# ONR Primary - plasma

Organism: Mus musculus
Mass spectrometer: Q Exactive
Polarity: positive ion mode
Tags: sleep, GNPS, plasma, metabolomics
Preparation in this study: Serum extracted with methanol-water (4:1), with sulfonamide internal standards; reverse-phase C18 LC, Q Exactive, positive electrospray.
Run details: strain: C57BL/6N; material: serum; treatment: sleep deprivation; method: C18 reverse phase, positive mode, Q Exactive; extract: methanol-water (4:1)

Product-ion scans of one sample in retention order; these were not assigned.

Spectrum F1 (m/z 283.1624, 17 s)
mz | Intensity
----- | -----
80.9480 | 9.50
82.9450 | 4.44
98.9754 | 4.29
140.0681 | 55.47
150.0773 | 9.81
158.9966 | 6.53
164.9201 | 9.27
164.9306 | 5.62
166.0838 | 100.00
283.1623 | 10.42

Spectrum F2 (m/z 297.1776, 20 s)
mz | Intensity
----- | -----
140.0681 | 42.09
146.0599 | 7.15
158.9970 | 4.12
180.0994 | 100.00
211.0154 | 5.66
251.0446 | 4.22
297.1772 | 14.00

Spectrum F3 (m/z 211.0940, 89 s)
mz | Intensity
----- | -----
56.9653 | 5.73
72.8834 | 5.23
72.9373 | 6.65
84.9598 | 15.95
88.9524 | 8.83
90.9478 | 7.45
113.9638 | 83.59
128.9507 | 44.75
131.9738 | 14.34
146.9612 | 10.68
150.0907 | 8.83
154.9901 | 13.20
170.9138 | 40.82
178.0855 | 7.23
188.9248 | 52.78
193.0840 | 11.17
193.9302 | 100.00
194.0816 | 12.54
205.9278 | 9.30
211.0924 | 15.98

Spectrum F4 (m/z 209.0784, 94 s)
mz | Intensity
----- | -----
84.9597 | 100.00
102.9703 | 12.06
125.9860 | 26.98
143.9966 | 28.93
149.0594 | 13.59
150.0916 | 9.02
162.0541 | 12.78
167.0128 | 10.10
178.0861 | 14.33
186.9650 | 11.15
209.0785 | 21.84

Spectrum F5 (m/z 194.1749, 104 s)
mz | Intensity
----- | -----
58.0655 | 32.09
107.0488 | 4.81
109.9587 | 9.29
111.9683 | 9.87
135.0439 | 100.00
136.0475 | 5.57
141.9699 | 5.73

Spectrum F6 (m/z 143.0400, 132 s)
mz | Intensity
----- | -----
56.9652 | 5.21
60.9580 | 6.04
70.0128 | 8.76
78.9971 | 5.96
79.0180 | 31.49
84.9597 | 100.00
88.0232 | 9.80
97.0076 | 18.59
102.0129 | 9.84
102.9702 | 12.78
120.0235 | 92.53
125.9862 | 6.59
143.0398 | 14.34

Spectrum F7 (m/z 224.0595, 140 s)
mz | Intensity
----- | -----
56.9653 | 8.01
72.9374 | 44.24
90.9476 | 8.69
102.9481 | 13.84
113.9636 | 83.20
131.9743 | 16.83
137.9642 | 16.17
141.9586 | 100.00
153.9593 | 47.09
155.9745 | 85.94
159.9463 | 16.36
159.9690 | 82.91
175.0640 | 8.29
176.9805 | 7.93
177.9562 | 75.29
178.9908 | 21.36
182.9853 | 37.30
199.9971 | 13.38
200.9721 | 84.96
201.0433 | 45.46
201.9729 | 7.26
219.0541 | 45.80

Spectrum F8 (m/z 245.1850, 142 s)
mz | Intensity
----- | -----
84.9597 | 5.09
86.0965 | 100.00
227.0622 | 4.95
227.0852 | 19.10
234.8679 | 4.25

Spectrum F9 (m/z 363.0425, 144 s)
mz | Intensity
----- | -----
103.0779 | 5.51
151.8120 | 5.65
152.0564 | 9.87
186.0528 | 10.95
208.0391 | 27.10
224.2655 | 7.00
335.0475 | 46.12
353.0595 | 100.00
363.0417 | 47.09

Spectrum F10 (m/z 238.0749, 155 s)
mz | Intensity
----- | -----
56.9652 | 5.41
59.0496 | 21.53
172.9427 | 7.41
197.0479 | 18.77
206.1177 | 26.83
215.0589 | 100.00
233.0697 | 26.46
238.0756 | 18.71

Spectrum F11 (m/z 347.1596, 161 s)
mz | Intensity
----- | -----
83.0494 | 4.43
129.0545 | 8.01
227.1185 | 6.39
241.0983 | 9.34
255.1123 | 23.49
256.0964 | 4.42
273.1228 | 93.80
274.1053 | 17.32
287.1053 | 6.84
287.1379 | 6.44
301.1164 | 5.05
315.1328 | 74.12
329.1484 | 20.01
343.3540 | 4.22
347.1625 | 100.00

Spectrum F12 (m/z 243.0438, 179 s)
mz | Intensity
----- | -----
56.9652 | 4.29
105.0337 | 17.99
116.9633 | 19.90
134.9739 | 14.05
142.9824 | 8.73
160.9903 | 20.43
179.0002 | 100.00
187.0079 | 21.14
193.0743 | 4.73
197.0119 | 99.80
202.0160 | 26.73
215.0220 | 22.68
220.0284 | 21.15
220.9935 | 8.84
226.1441 | 4.22

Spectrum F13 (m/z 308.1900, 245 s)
mz | Intensity
----- | -----
84.9600 | 2.34
243.0908 | 4.11
248.1625 | 6.98
249.1455 | 3.21
265.1887 | 53.32
266.1912 | 2.85
290.1819 | 2.53
290.2101 | 14.00
291.1670 | 3.76
308.1932 | 100.00

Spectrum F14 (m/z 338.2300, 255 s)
mz | Intensity
----- | -----
257.0831 | 13.05
270.1375 | 20.39
273.0781 | 4.88
275.0952 | 4.24
288.1950 | 12.25
298.1320 | 12.43
320.2215 | 100.00
321.2243 | 9.95
338.2348 | 12.54

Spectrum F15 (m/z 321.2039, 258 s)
mz | Intensity
----- | -----
55.0549 | 2.50
140.9592 | 2.62
152.1056 | 2.60
257.1072 | 2.98
264.8376 | 2.87
280.1209 | 3.94
298.3150 | 2.66
303.1919 | 4.80
304.2263 | 12.21
321.2039 | 100.00

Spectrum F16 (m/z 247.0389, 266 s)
mz | Intensity
----- | -----
56.9653 | 48.12
88.0758 | 4.25
109.1014 | 4.27
124.0868 | 17.98
139.0063 | 23.11
157.0170 | 22.13
173.1175 | 4.87
182.9557 | 4.21
182.9962 | 42.31
201.0069 | 100.00
206.0120 | 5.80
219.0172 | 21.84
224.0233 | 29.32
228.2321 | 4.78

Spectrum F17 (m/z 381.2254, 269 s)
mz | Intensity
----- | -----
58.9430 | 1.86
66.0518 | 2.26
87.8843 | 2.42
100.9124 | 3.05
143.1306 | 2.53
208.8104 | 3.03
341.1041 | 6.25
381.2265 | 100.00

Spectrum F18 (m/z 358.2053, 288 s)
mz | Intensity
----- | -----
317.1781 | 73.63
335.1895 | 100.00
336.1920 | 5.13
353.1975 | 4.08
358.2037 | 41.48

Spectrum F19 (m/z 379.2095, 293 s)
mz | Intensity
----- | -----
55.0624 | 3.35
57.0702 | 3.52
64.9628 | 3.42
101.1361 | 3.63
119.1043 | 4.37
138.0216 | 8.23
184.9691 | 4.44
297.1020 | 4.17
315.1092 | 18.53
316.1061 | 4.27
379.2085 | 100.00

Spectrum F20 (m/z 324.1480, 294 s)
mz | Intensity
----- | -----
81.0699 | 4.16
84.9599 | 4.38
138.0220 | 20.14
140.0179 | 15.00
227.0953 | 14.72
253.1111 | 11.91
255.1268 | 12.48
265.1117 | 12.88
283.0905 | 4.73
283.1213 | 100.00
283.1516 | 4.66
301.1316 | 92.43
306.1375 | 4.64
319.1426 | 75.54
320.1474 | 4.84
324.1493 | 38.23

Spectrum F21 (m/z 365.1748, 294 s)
mz | Intensity
----- | -----
126.0525 | 64.18
227.0952 | 4.50
240.2321 | 33.25
253.1112 | 4.37
262.2139 | 44.08
265.1094 | 8.49
283.1212 | 35.82
301.1316 | 100.00
302.1346 | 7.30
306.1352 | 4.97
307.2713 | 63.49
319.1425 | 86.63
320.1455 | 4.17
324.1477 | 27.11
333.1572 | 4.83
342.1585 | 15.68

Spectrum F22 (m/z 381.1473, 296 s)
mz | Intensity
----- | -----
72.0658 | 4.16
113.8485 | 4.42
138.0486 | 4.73
243.0671 | 10.39
244.0058 | 5.08
280.2005 | 5.01
281.0824 | 7.24
299.0942 | 30.76
317.1040 | 100.00
318.1072 | 5.65
340.1200 | 38.75

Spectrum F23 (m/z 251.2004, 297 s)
mz | Intensity
----- | -----
57.0704 | 25.73
67.0546 | 31.03
71.0858 | 16.75
81.0700 | 53.22
85.0648 | 28.93
93.0698 | 23.29
95.0855 | 66.16
97.0649 | 33.13
99.0803 | 16.54
107.0854 | 26.66
109.1013 | 37.50
119.0857 | 19.29
121.1010 | 35.25
133.1014 | 28.56
135.1166 | 29.08
137.0962 | 35.67
149.1324 | 19.13
155.1062 | 19.35
175.1478 | 21.86
215.1799 | 25.39
233.1905 | 33.74
251.1986 | 100.00

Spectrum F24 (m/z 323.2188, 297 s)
mz | Intensity
----- | -----
58.9458 | 3.13
68.0106 | 3.11
71.0857 | 4.32
74.9312 | 7.66
95.0856 | 4.31
111.9845 | 2.97
115.9568 | 4.53
249.1463 | 3.75
265.1781 | 3.53
287.7451 | 3.77
290.2094 | 3.56
305.2580 | 5.96
323.2190 | 100.00

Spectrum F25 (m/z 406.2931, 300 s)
mz | Intensity
----- | -----
99.0991 | 2.10
185.9300 | 2.31
200.1812 | 2.63
204.1386 | 4.13
215.7573 | 2.86
365.2407 | 2.56
388.2836 | 4.79
406.2962 | 100.00

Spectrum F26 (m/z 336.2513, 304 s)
mz | Intensity
----- | -----
84.9595 | 2.56
179.1050 | 2.70
218.2787 | 2.00
221.1154 | 2.85
248.8514 | 2.39
304.2249 | 2.31
318.2083 | 3.03
318.2424 | 8.45
336.2516 | 100.00

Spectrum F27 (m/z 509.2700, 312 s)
mz | Intensity
----- | -----
70.0169 | 3.73
89.0598 | 7.16
187.9153 | 5.41
509.2707 | 100.00

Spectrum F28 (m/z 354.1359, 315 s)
mz | Intensity
----- | -----
218.8685 | 4.53
239.0729 | 10.71
257.0836 | 44.63
258.8641 | 6.94
265.0872 | 16.63
277.0879 | 4.61
280.1003 | 8.37
283.0982 | 40.97
295.0986 | 39.50
306.1135 | 7.86
308.8995 | 11.19
313.1089 | 67.87
331.1198 | 100.00
332.1230 | 4.48
336.1248 | 14.90
345.1367 | 4.46
349.1323 | 4.06
354.1362 | 40.43

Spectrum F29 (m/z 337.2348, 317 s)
mz | Intensity
----- | -----
69.0698 | 1.19
81.0698 | 1.30
95.0851 | 1.51
138.0215 | 1.57
165.0211 | 1.15
203.9510 | 1.26
277.1690 | 1.29
297.1353 | 1.21
318.2373 | 2.39
319.2213 | 1.85
337.2318 | 100.00

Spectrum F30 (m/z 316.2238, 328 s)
mz | Intensity
----- | -----
69.0701 | 9.73
79.0545 | 7.12
95.0853 | 11.34
121.1009 | 9.17
229.0731 | 9.16
254.2479 | 13.55
275.1595 | 26.51
316.2272 | 100.00
